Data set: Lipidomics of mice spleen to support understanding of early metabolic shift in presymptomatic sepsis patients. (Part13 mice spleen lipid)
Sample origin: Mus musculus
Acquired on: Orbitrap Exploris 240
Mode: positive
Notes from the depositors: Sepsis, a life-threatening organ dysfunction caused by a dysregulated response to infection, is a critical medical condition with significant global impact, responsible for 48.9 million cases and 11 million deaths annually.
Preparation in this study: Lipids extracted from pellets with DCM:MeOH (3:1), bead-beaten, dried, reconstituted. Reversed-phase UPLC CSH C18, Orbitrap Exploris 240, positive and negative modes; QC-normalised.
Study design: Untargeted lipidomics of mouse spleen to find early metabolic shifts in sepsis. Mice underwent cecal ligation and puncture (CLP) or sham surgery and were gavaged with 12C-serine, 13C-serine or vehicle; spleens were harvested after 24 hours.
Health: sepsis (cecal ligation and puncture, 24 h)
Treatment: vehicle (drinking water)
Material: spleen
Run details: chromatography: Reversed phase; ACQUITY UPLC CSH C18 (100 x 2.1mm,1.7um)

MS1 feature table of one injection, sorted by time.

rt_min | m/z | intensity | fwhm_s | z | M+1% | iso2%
6.83 | 910.218 | 3.6e5 | 16 | 1 | 82 | -
6.83 | 764.559 | 2.0e5 | 7 | - | - | -
6.87 | 772.528 | 1.4e6 | 7 | 1 | 48 | 18
6.87 | 940.228 | 5.3e5 | 12 | 1 | 89 | 75
6.87 | 954.245 | 2.4e5 | 12 | 1 | 86 | 87
6.88 | 728.520 | 7.0e5 | 10 | 1 | 48 | -
6.88 | 968.259 | 5.7e5 | 11 | 1 | 89 | 80
6.94 | 760.200 | 3.7e5 | 7 | 1 | 68 | 61
6.97 | 812.543 | 6.1e5 | 9 | 1 | 49 | 15
6.97 | 680.480 | 4.1e5 | 7 | 1 | 51 | 12
6.99 | 986.216 | 4.0e5 | 13 | 1 | 80 | 83
6.99 | 760.629 | 2.6e5 | 8 | 1 | 49 | -
7.00 | 1042.279 | 1.9e5 | 11 | 1 | 104 | 84
7.01 | 737.641 | 3.1e5 | 8 | - | - | -
7.02 | 790.538 | 2.4e5 | 8 | 1 | 46 | -
7.03 | 854.569 | 3.9e5 | 10 | 1 | 55 | 16
7.03 | 896.473 | 2.5e5 | 9 | 1 | 51 | -
7.04 | 858.525 | 9.9e5 | 8 | 1 | 51 | 17
7.05 | 686.219 | 8.2e5 | 10 | 1 | 70 | 50
7.05 | 874.491 | 6.1e5 | 9 | 1 | 52 | 15
7.05 | 736.512 | 4.4e5 | 8 | 1 | 40 | 12
7.05 | 880.508 | 2.4e5 | 9 | 1 | 59 | 19
7.06 | 729.590 | 8.9e5 | 8 | 1 | 50 | 15
7.09 | 641.302 | 1.9e5 | 7 | - | - | -
7.13 | 228.105 | 1.9e5 | 59 | - | - | -
7.15 | 282.905 | 2.7e5 | 26 | - | - | -
7.16 | 732.640 | 3.6e5 | 9 | - | - | -
7.16 | 816.507 | 3.5e5 | 7 | - | - | -
7.16 | 355.070 | 3.2e5 | 7 | - | - | -
7.16 | 359.029 | 2.4e5 | 7 | - | - | -
7.17 | 800.323 | 1.3e6 | 7 | 1 | 64 | 48
7.17 | 667.176 | 1.1e6 | 7 | 1 | 57 | 45
7.17 | 786.310 | 8.5e5 | 7 | 1 | 63 | -
7.17 | 765.191 | 4.0e5 | 5 | 1 | 62 | 51
7.17 | 785.286 | 3.9e5 | 7 | - | - | -
7.17 | 609.326 | 3.2e5 | 8 | - | - | -
7.17 | 429.089 | 3.2e5 | 5 | 1 | 38 | -
7.17 | 732.487 | 3.0e5 | 5 | - | - | -
7.17 | 299.062 | 2.8e5 | 8 | - | - | -
7.17 | 771.272 | 2.2e5 | 6 | - | - | -
7.17 | 610.327 | 2.1e5 | 5 | - | - | -
7.17 | 625.299 | 2.1e5 | 7 | 1 | 44 | -
7.17 | 789.308 | 2.1e5 | 7 | - | - | -
7.17 | 632.400 | 2.0e5 | 5 | 1 | 45 | -
7.17 | 758.277 | 1.9e5 | 5 | - | - | -
7.19 | 816.264 | 2.4e5 | 6 | - | - | -
7.19 | 274.274 | 2.2e5 | 54 | - | - | -
7.20 | 790.248 | 6.8e5 | 7 | 1 | 76 | 60
7.20 | 752.537 | 2.9e5 | 6 | - | - | -
7.20 | 587.344 | 2.5e5 | 3 | - | - | -
7.20 | 604.370 | 2.3e5 | 7 | - | - | -
7.21 | 766.574 | 5.0e5 | 14 | - | - | -
7.21 | 788.309 | 4.9e5 | 7 | - | - | -
7.21 | 836.199 | 4.7e5 | 9 | 1 | 66 | 73
7.21 | 427.251 | 3.3e5 | 10 | - | - | -
7.21 | 1210.809 | 2.6e5 | 8 | 1 | 72 | -
7.21 | 492.478 | 2.1e5 | 3 | - | - | -
7.21 | 519.138 | 2.0e5 | 7 | - | - | -
7.22 | 760.200 | 1.2e6 | 7 | 1 | 77 | 65
7.22 | 454.462 | 5.2e5 | 5 | 1 | 34 | -
7.22 | 914.199 | 2.5e5 | 3 | - | - | -
7.22 | 750.216 | 2.5e5 | 6 | - | - | -
7.22 | 452.394 | 1.9e5 | 5 | - | - | -
7.22 | 510.488 | 1.8e5 | 3 | - | - | -
7.23 | 913.201 | 2.3e5 | 3 | - | - | -
7.23 | 238.099 | 2.3e5 | 7 | - | - | -
7.23 | 818.269 | 2.2e5 | 5 | - | - | -
7.23 | 912.203 | 2.1e5 | 5 | - | - | -
7.24 | 227.449 | 8.6e5 | 3 | - | - | -
7.24 | 236.168 | 2.2e5 | 11 | - | - | -
7.25 | 925.513 | 1.5e6 | 8 | - | - | -
7.25 | 738.507 | 6.2e5 | 7 | - | - | -
7.25 | 371.240 | 4.5e5 | 9 | - | - | -
7.25 | 960.652 | 4.2e5 | 5 | - | - | -
7.25 | 468.389 | 2.8e5 | 64 | - | - | -
7.25 | 623.386 | 2.1e5 | 7 | - | - | -
7.26 | 931.529 | 4.0e5 | 7 | - | - | -
7.26 | 884.615 | 3.6e5 | 7 | - | - | -
7.27 | 424.363 | 2.5e5 | 4 | - | - | -
7.28 | 793.557 | 7.9e5 | 6 | - | - | -
7.28 | 932.622 | 7.2e5 | 6 | - | - | -
7.28 | 926.514 | 6.5e5 | 7 | - | - | -
7.28 | 854.044 | 3.2e5 | 4 | 2 | 144 | -
7.30 | 410.762 | 1.0e6 | 8 | - | - | -
7.30 | 742.576 | 6.6e5 | 7 | 1 | 47 | -
7.30 | 888.512 | 3.3e5 | 7 | - | - | -
7.30 | 805.506 | 3.2e5 | 9 | - | - | -
7.30 | 779.241 | 3.1e5 | 7 | - | - | -
7.30 | 570.458 | 2.6e5 | 28 | - | - | -
7.31 | 762.529 | 1.7e6 | 11 | 1 | 44 | -
7.31 | 930.609 | 1.4e6 | 9 | 1 | 45 | -
7.31 | 801.544 | 1.1e6 | 7 | 2 | 82 | -
7.31 | 783.450 | 7.1e5 | 7 | - | - | -
7.31 | 729.590 | 5.5e5 | 9 | - | - | -
7.31 | 765.482 | 4.2e5 | 7 | - | - | -
7.32 | 783.496 | 1.5e6 | 7 | - | - | -
7.32 | 786.504 | 1.1e6 | 8 | 1 | 41 | -
7.32 | 783.694 | 7.9e5 | 7 | - | - | -
7.32 | 841.624 | 7.4e5 | 10 | - | - | -
7.32 | 203.081 | 7.1e5 | 7 | - | - | -
7.32 | 1184.332 | 5.7e5 | 3 | 2 | 139 | -
7.32 | 1219.332 | 4.8e5 | 5 | - | - | -
7.32 | 704.523 | 4.0e5 | 13 | - | - | -
7.32 | 941.544 | 3.0e5 | 10 | - | - | -
7.33 | 203.086 | 1.3e6 | 7 | - | - | -
7.33 | 794.059 | 1.1e6 | 6 | 2 | 52 | -
7.33 | 770.512 | 9.1e5 | 11 | 1 | 41 | -
7.33 | 1218.830 | 8.8e5 | 5 | - | - | -
7.33 | 1192.829 | 6.9e5 | 5 | 2 | 89 | -
7.33 | 867.523 | 6.8e5 | 10 | - | - | -
7.33 | 855.661 | 5.0e5 | 9 | - | - | -
7.33 | 1194.322 | 5.0e5 | 5 | - | - | -
7.33 | 411.263 | 4.4e5 | 10 | - | - | -
7.33 | 862.289 | 3.9e5 | 5 | - | - | -
7.33 | 838.616 | 3.4e5 | 9 | - | - | -
7.34 | 805.050 | 1.1e6 | 7 | - | - | -
7.34 | 835.536 | 4.7e5 | 3 | 2 | 124 | -
7.34 | 934.513 | 4.5e5 | 9 | - | - | -
7.34 | 862.508 | 4.4e5 | 9 | - | - | -
7.34 | 812.536 | 3.5e5 | 7 | - | - | -
7.34 | 837.613 | 3.4e5 | 4 | - | - | -
7.35 | 872.538 | 8.8e5 | 7 | 1 | 43 | -
7.35 | 840.624 | 5.8e5 | 11 | - | - | -
7.35 | 938.533 | 5.5e5 | 7 | - | - | -
7.35 | 966.528 | 5.5e5 | 7 | - | - | -
7.35 | 842.624 | 3.0e5 | 4 | - | - | -
7.35 | 274.274 | 2.1e5 | 7 | - | - | -
7.36 | 768.591 | 1.8e6 | 8 | 1 | 44 | -
7.36 | 866.525 | 1.1e6 | 9 | - | - | -
7.37 | 889.526 | 4.7e5 | 5 | - | - | -
7.37 | 628.196 | 2.8e5 | 20 | - | - | -
7.37 | 554.176 | 2.0e5 | 11 | - | - | -
7.38 | 424.363 | 2.1e5 | 11 | - | - | -
7.38 | 856.582 | 1.9e5 | 9 | - | - | -
7.38 | 540.448 | 1.9e5 | 5 | - | - | -
7.40 | 722.513 | 7.5e5 | 9 | 1 | 40 | -
7.40 | 857.588 | 1.8e5 | 5 | - | - | -
7.40 | 565.354 | 1.8e5 | 3 | - | - | -
7.42 | 760.463 | 1.9e5 | 8 | - | - | -
7.44 | 607.390 | 2.3e5 | 7 | 1 | 58 | -
7.45 | 544.457 | 2.1e5 | 9 | - | - | -
7.46 | 586.439 | 6.4e5 | 7 | 1 | 49 | -
7.46 | 652.449 | 3.1e5 | 6 | 1 | 28 | -
7.46 | 572.488 | 1.8e5 | 5 | 1 | 57 | -
7.47 | 659.528 | 1.0e6 | 7 | 1 | 47 | 11
7.47 | 680.480 | 7.2e5 | 7 | 1 | 41 | -
7.47 | 631.497 | 2.8e5 | 6 | 1 | 51 | -
7.48 | 865.650 | 2.9e5 | 7 | - | - | -
7.48 | 645.511 | 1.8e5 | 6 | - | - | -
7.49 | 789.235 | 2.7e5 | 6 | - | - | -
7.49 | 445.120 | 2.1e5 | 5 | - | - | -
7.50 | 766.561 | 1.4e6 | 8 | 1 | 51 | -
7.50 | 912.199 | 3.4e5 | 7 | - | - | -
7.50 | 258.098 | 2.1e5 | 12 | - | - | -
7.52 | 817.193 | 2.0e6 | 7 | 1 | 83 | 71
7.52 | 816.263 | 1.9e6 | 6 | 1 | 67 | -
7.52 | 857.184 | 1.2e6 | 7 | 1 | 83 | 75
7.52 | 880.590 | 1.2e6 | 8 | 1 | 60 | -
7.52 | 873.160 | 1.1e6 | 8 | - | - | -
7.52 | 874.161 | 1.0e6 | 8 | - | - | -
7.52 | 875.158 | 9.8e5 | 7 | 1 | 49 | 40
7.52 | 687.218 | 8.7e5 | 9 | 1 | 71 | -
7.52 | 819.262 | 7.1e5 | 7 | - | - | -
7.52 | 577.519 | 5.9e5 | 8 | 1 | 48 | -
7.52 | 754.575 | 5.1e5 | 9 | 1 | 53 | -
7.52 | 872.472 | 2.1e5 | 5 | - | - | -
7.52 | 476.306 | 1.8e5 | 5 | - | - | -
7.53 | 536.504 | 2.0e6 | 7 | 1 | 34 | -
7.53 | 836.198 | 1.8e6 | 7 | - | - | -
7.53 | 837.200 | 1.6e6 | 7 | 1 | 78 | 52
7.53 | 686.219 | 1.2e6 | 10 | - | - | -
7.53 | 834.528 | 1.2e6 | 9 | 1 | 52 | -
7.53 | 850.491 | 7.7e5 | 8 | - | - | -
7.53 | 879.245 | 5.7e5 | 7 | - | - | -
7.53 | 300.145 | 5.1e5 | 172 | - | - | -
7.53 | 892.539 | 4.6e5 | 16 | 1 | 78 | -
7.53 | 788.233 | 3.5e5 | 6 | - | - | -
7.53 | 864.570 | 3.0e5 | 5 | - | - | -
7.53 | 893.260 | 3.0e5 | 7 | - | - | -
7.53 | 867.638 | 2.7e5 | 4 | - | - | -
7.53 | 344.228 | 2.4e5 | 9 | - | - | -
7.53 | 866.641 | 2.4e5 | 5 | - | - | -
7.53 | 892.259 | 2.3e5 | 4 | - | - | -
7.53 | 834.221 | 1.9e5 | 5 | - | - | -
7.53 | 898.554 | 1.9e5 | 8 | - | - | -
7.54 | 518.493 | 1.1e6 | 7 | 1 | 47 | -
7.54 | 558.486 | 9.8e5 | 5 | 1 | 40 | -
7.54 | 818.607 | 9.1e5 | 9 | 1 | 70 | -
7.54 | 864.229 | 8.1e5 | 6 | 1 | 58 | 60
7.54 | 820.584 | 3.7e5 | 6 | 1 | 58 | -
7.54 | 727.572 | 3.5e5 | 6 | 1 | 58 | -
7.54 | 821.184 | 3.0e5 | 7 | - | - | -
7.54 | 767.406 | 2.3e5 | 5 | - | - | -
7.54 | 331.248 | 2.2e5 | 6 | - | - | -
7.54 | 440.358 | 1.8e5 | 10 | - | - | -
7.55 | 846.540 | 1.5e6 | 7 | 1 | 53 | -
7.55 | 203.086 | 8.0e5 | 11 | - | - | -
7.55 | 788.543 | 6.9e5 | 9 | - | - | -
7.55 | 878.244 | 5.9e5 | 5 | - | - | -
7.55 | 361.366 | 2.4e5 | 13 | - | - | -
7.55 | 202.149 | 2.3e5 | 7 | - | - | -
7.55 | 512.416 | 2.2e5 | 14 | - | - | -
7.56 | 738.528 | 1.1e6 | 7 | 1 | 52 | -
7.56 | 682.563 | 6.8e5 | 8 | - | - | -
7.56 | 774.544 | 5.1e5 | 7 | - | - | -
7.56 | 863.564 | 3.7e5 | 7 | - | - | -
7.56 | 222.113 | 2.5e5 | 35 | - | - | -
7.56 | 388.254 | 2.4e5 | 16 | - | - | -
7.57 | 793.548 | 4.3e5 | 7 | - | - | -
7.57 | 803.055 | 4.0e5 | 6 | - | - | -
7.57 | 851.495 | 3.2e5 | 6 | - | - | -
7.57 | 840.197 | 2.8e5 | 6 | - | - | -
7.58 | 815.554 | 8.3e5 | 7 | - | - | -
7.59 | 720.552 | 1.1e6 | 9 | - | - | -
7.59 | 1480.116 | 5.0e5 | 6 | 1 | 68 | -
7.59 | 799.530 | 3.8e5 | 5 | - | - | -
7.60 | 816.622 | 5.6e5 | 10 | - | - | -
7.60 | 1157.324 | 4.1e5 | 4 | - | - | -
7.60 | 689.217 | 3.1e5 | 9 | - | - | -
7.61 | 848.544 | 1.1e6 | 8 | - | - | -
7.61 | 781.055 | 9.7e5 | 7 | - | - | -
7.61 | 398.762 | 9.3e5 | 8 | 2 | 47 | -
7.61 | 910.510 | 5.3e5 | 11 | - | - | -
7.61 | 917.544 | 4.3e5 | 10 | 1 | 65 | -
7.61 | 816.557 | 3.6e5 | 9 | - | - | -
7.62 | 769.557 | 1.0e6 | 5 | 2 | 68 | -
7.62 | 1182.331 | 6.5e5 | 5 | 2 | 130 | -
7.62 | 831.657 | 5.4e5 | 8 | 1 | 75 | -
7.62 | 721.556 | 5.0e5 | 5 | - | - | -
7.62 | 1148.335 | 4.7e5 | 7 | 2 | 102 | -
7.62 | 789.545 | 4.3e5 | 11 | - | - | -
7.62 | 811.540 | 3.8e5 | 5 | - | - | -
7.62 | 758.222 | 3.7e5 | 9 | - | - | -
7.62 | 856.583 | 2.6e5 | 8 | - | - | -
7.62 | 227.451 | 2.3e5 | 8 | - | - | -
7.62 | 972.482 | 2.2e5 | 5 | - | - | -
7.63 | 842.522 | 1.5e6 | 10 | 1 | 55 | -
7.63 | 1156.323 | 4.4e5 | 6 | 2 | 112 | -
7.63 | 801.156 | 3.0e5 | 6 | - | - | -
7.65 | 777.540 | 7.7e5 | 7 | 2 | 108 | -
7.65 | 914.529 | 5.9e5 | 9 | 1 | 60 | -
7.65 | 849.546 | 5.7e5 | 5 | - | - | -
7.65 | 942.527 | 5.7e5 | 8 | - | - | -
7.65 | 817.622 | 5.6e5 | 10 | - | - | -
7.65 | 878.520 | 4.5e5 | 5 | - | - | -
7.65 | 770.560 | 4.4e5 | 6 | - | - | -
7.65 | 827.545 | 4.1e5 | 5 | - | - | -
7.65 | 861.544 | 2.2e5 | 6 | - | - | -
7.66 | 865.530 | 4.3e5 | 10 | - | - | -
7.66 | 463.741 | 2.6e5 | 3 | - | - | -
7.66 | 476.307 | 2.4e5 | 11 | - | - | -
7.66 | 749.537 | 2.2e5 | 5 | - | - | -
7.66 | 725.166 | 2.0e5 | 5 | - | - | -
7.67 | 797.161 | 1.8e6 | 7 | 1 | 58 | 58
7.67 | 781.188 | 1.5e6 | 8 | 1 | 66 | 61
7.67 | 672.154 | 5.1e5 | 9 | 1 | 46 | -
7.67 | 832.296 | 4.3e5 | 5 | 1 | 73 | 68
7.67 | 802.245 | 4.0e5 | 6 | - | - | -
7.67 | 790.247 | 3.1e5 | 5 | 1 | 81 | 52
7.67 | 711.205 | 2.5e5 | 6 | - | - | -
7.67 | 614.483 | 2.2e5 | 8 | - | - | -
7.67 | 424.363 | 2.0e5 | 21 | - | - | -
7.68 | 860.542 | 2.8e5 | 7 | - | - | -
7.68 | 572.436 | 2.2e5 | 7 | - | - | -
7.69 | 570.457 | 2.5e5 | 11 | - | - | -
7.71 | 690.507 | 6.1e5 | 10 | - | - | -
7.76 | 710.511 | 2.3e5 | 9 | 1 | 62 | -
7.77 | 724.529 | 2.4e5 | 10 | 1 | 49 | 49
7.77 | 758.499 | 1.9e5 | 3 | - | - | -
7.80 | 717.590 | 7.6e5 | 9 | 1 | 48 | -
7.80 | 687.219 | 3.8e5 | 11 | - | - | -
7.81 | 955.756 | 5.1e5 | 7 | 1 | 72 | 19
7.81 | 742.283 | 4.0e5 | 7 | 1 | 60 | -
7.81 | 950.801 | 3.5e5 | 7 | 1 | 67 | 30
7.81 | 688.216 | 3.4e5 | 10 | - | - | -
7.81 | 978.831 | 2.5e5 | 6 | 1 | 75 | -
7.81 | 727.245 | 2.2e5 | 4 | - | - | -
7.81 | 971.731 | 2.1e5 | 6 | 1 | 81 | -
7.82 | 721.163 | 2.2e5 | 8 | 1 | 73 | 55
7.82 | 933.777 | 1.9e5 | 7 | - | - | -
7.82 | 594.158 | 1.9e5 | 8 | - | - | -
7.83 | 728.266 | 2.0e6 | 7 | 1 | 73 | 51
7.83 | 895.276 | 3.1e5 | 7 | 1 | 61 | -
7.83 | 816.592 | 3.1e5 | 11 | 1 | 50 | -
7.83 | 968.258 | 2.2e5 | 7 | - | - | -
7.83 | 536.504 | 2.2e5 | 7 | - | - | -
7.83 | 714.249 | 1.9e5 | 8 | 1 | 67 | -
7.84 | 820.585 | 9.3e5 | 8 | 1 | 52 | 18
7.84 | 881.261 | 7.7e5 | 8 | 1 | 82 | 45
7.84 | 880.261 | 7.1e5 | 8 | - | - | -
7.84 | 810.525 | 5.1e5 | 8 | 1 | 46 | -
7.84 | 894.276 | 2.7e5 | 8 | - | - | -
7.84 | 942.229 | 2.4e5 | 8 | 1 | 52 | -
7.84 | 941.228 | 2.4e5 | 7 | - | - | -
7.84 | 869.541 | 2.2e5 | 9 | 1 | 56 | -
7.84 | 762.600 | 2.0e5 | 9 | - | - | -
7.85 | 856.583 | 9.4e5 | 7 | 1 | 48 | 15
7.85 | 593.159 | 3.8e5 | 7 | - | - | -
7.85 | 846.457 | 2.6e5 | 9 | 1 | 53 | -
7.85 | 452.395 | 1.8e5 | 22 | - | - | -
7.85 | 873.161 | 1.8e5 | 8 | 1 | 77 | 66
7.87 | 852.230 | 1.3e6 | 7 | 1 | 74 | 57
7.87 | 912.197 | 4.9e5 | 7 | 1 | 69 | 60
7.87 | 908.293 | 4.8e5 | 8 | - | - | -
7.87 | 824.473 | 2.5e5 | 6 | 1 | 48 | -
7.87 | 566.457 | 1.9e5 | 7 | 1 | 53 | -
7.87 | 616.463 | 1.8e5 | 16 | 1 | 53 | -
7.87 | 836.198 | 1.8e5 | 8 | 1 | 78 | 58
7.88 | 762.504 | 1.1e6 | 9 | 1 | 58 | -
7.88 | 816.551 | 8.3e5 | 8 | 1 | 58 | 24
7.88 | 909.295 | 4.6e5 | 8 | 1 | 76 | 42
7.88 | 826.490 | 3.6e5 | 10 | - | - | -
7.88 | 940.227 | 2.6e5 | 8 | - | - | -
7.88 | 843.636 | 2.3e5 | 9 | - | - | -
7.88 | 968.541 | 2.1e5 | 7 | - | - | -
7.88 | 1480.037 | 1.9e5 | 5 | 1 | 103 | -
7.88 | 940.545 | 1.8e5 | 10 | 1 | 58 | -
7.89 | 822.541 | 1.1e6 | 7 | 1 | 53 | 21
7.89 | 371.240 | 5.3e5 | 12 | - | - | -
7.89 | 868.539 | 3.9e5 | 11 | - | - | -
7.89 | 778.473 | 3.1e5 | 9 | 1 | 48 | -
7.89 | 872.555 | 2.7e5 | 6 | 1 | 55 | 82
7.89 | 813.609 | 2.5e5 | 7 | 1 | 60 | -
7.89 | 864.526 | 2.3e5 | 10 | - | - | -
7.89 | 842.633 | 2.2e5 | 10 | - | - | -
7.89 | 484.384 | 2.0e5 | 23 | - | - | -
7.90 | 774.545 | 2.3e5 | 11 | - | - | -
7.90 | 411.770 | 2.2e5 | 9 | 2 | 73 | -
7.91 | 640.587 | 2.6e5 | 10 | 1 | 42 | -
7.92 | 775.548 | 1.9e5 | 10 | 1 | 61 | -
7.94 | 746.570 | 2.6e5 | 13 | 1 | 45 | -
7.96 | 801.584 | 2.2e5 | 8 | - | - | -
7.96 | 228.105 | 2.2e5 | 21 | - | - | -
7.97 | 760.201 | 6.6e5 | 9 | - | - | -
7.99 | 214.918 | 2.1e5 | 22 | - | - | -
8.00 | 1166.135 | 3.6e5 | 3 | - | - | -
8.00 | 432.281 | 3.0e5 | 4 | - | - | -
8.00 | 438.379 | 2.5e5 | 22 | - | - | -
8.00 | 258.098 | 2.2e5 | 18 | - | - | -
8.01 | 860.616 | 8.9e5 | 9 | - | - | -
8.01 | 761.202 | 4.3e5 | 9 | 1 | 73 | -
8.02 | 938.286 | 1.3e6 | 9 | - | - | -
8.02 | 940.286 | 9.6e5 | 8 | 1 | 62 | -
8.02 | 893.225 | 8.1e5 | 6 | - | - | -
8.02 | 445.120 | 4.9e5 | 9 | - | - | -
8.02 | 996.308 | 4.1e5 | 7 | - | - | -
8.02 | 248.059 | 3.8e5 | 8 | - | - | -
8.02 | 1164.137 | 2.8e5 | 5 | - | - | -
8.02 | 554.176 | 2.6e5 | 7 | - | - | -
8.03 | 815.214 | 1.8e6 | 9 | - | - | -
8.03 | 359.029 | 1.8e6 | 9 | 1 | 31 | 26
8.03 | 429.089 | 8.1e5 | 7 | - | - | -
8.03 | 909.248 | 6.5e5 | 6 | - | - | -
8.03 | 814.569 | 4.2e5 | 5 | - | - | -
8.03 | 281.051 | 4.2e5 | 9 | - | - | -
8.03 | 881.280 | 3.6e5 | 5 | - | - | -
8.03 | 227.022 | 3.5e5 | 10 | - | - | -
8.03 | 368.425 | 3.4e5 | 8 | - | - | -
8.03 | 227.450 | 3.0e5 | 8 | - | - | -
8.03 | 415.037 | 2.6e5 | 4 | - | - | -
8.04 | 355.070 | 2.0e6 | 7 | 1 | 38 | -
8.04 | 816.214 | 1.8e6 | 7 | 1 | 73 | 47
8.04 | 971.312 | 8.2e5 | 5 | - | - | -
8.04 | 231.321 | 5.5e5 | 7 | - | - | -
8.04 | 1025.339 | 5.1e5 | 9 | 1 | 83 | -
8.04 | 804.489 | 4.4e5 | 15 | - | - | -
8.04 | 288.922 | 3.3e5 | 10 | - | - | -
8.04 | 231.820 | 3.2e5 | 8 | - | - | -
8.04 | 350.893 | 2.2e5 | 12 | - | - | -
8.05 | 965.297 | 1.9e6 | 10 | - | - | -
8.05 | 299.062 | 1.7e6 | 8 | - | - | -
8.05 | 854.250 | 1.2e6 | 3 | 1 | 53 | -
8.05 | 834.224 | 1.1e6 | 7 | 1 | 59 | 39
8.05 | 958.297 | 9.2e5 | 8 | 1 | 48 | -
8.05 | 231.071 | 6.8e5 | 7 | - | - | -
8.05 | 231.064 | 4.5e5 | 7 | - | - | -
8.05 | 231.314 | 4.4e5 | 7 | - | - | -
8.05 | 231.564 | 4.2e5 | 9 | - | - | -
8.05 | 297.082 | 3.2e5 | 12 | - | - | -
8.05 | 344.228 | 3.1e5 | 7 | - | - | -
8.06 | 951.282 | 1.7e6 | 10 | - | - | -
8.06 | 203.086 | 1.6e6 | 8 | - | - | -
8.06 | 268.978 | 1.4e6 | 6 | - | - | -
8.06 | 939.287 | 1.2e6 | 9 | - | - | -
8.06 | 878.283 | 1.2e6 | 10 | 1 | 74 | -
8.06 | 285.010 | 8.8e5 | 8 | - | - | -
8.06 | 892.294 | 6.7e5 | 7 | 1 | 64 | -
8.06 | 861.619 | 5.6e5 | 13 | - | - | -
8.06 | 231.571 | 5.2e5 | 9 | - | - | -
8.06 | 906.314 | 4.8e5 | 7 | - | - | -
8.06 | 950.283 | 4.8e5 | 9 | - | - | -
8.06 | 975.280 | 3.9e5 | 5 | - | - | -
8.06 | 389.397 | 3.8e5 | 159 | - | - | -
8.06 | 438.379 | 2.9e5 | 24 | - | - | -
8.07 | 768.544 | 1.9e6 | 12 | - | - | -
8.07 | 371.101 | 7.7e5 | 16 | - | - | -
8.07 | 308.026 | 6.5e5 | 8 | - | - | -
8.07 | 907.315 | 5.0e5 | 6 | - | - | -
8.07 | 357.067 | 3.9e5 | 7 | - | - | -
8.07 | 482.405 | 3.5e5 | 32 | - | - | -
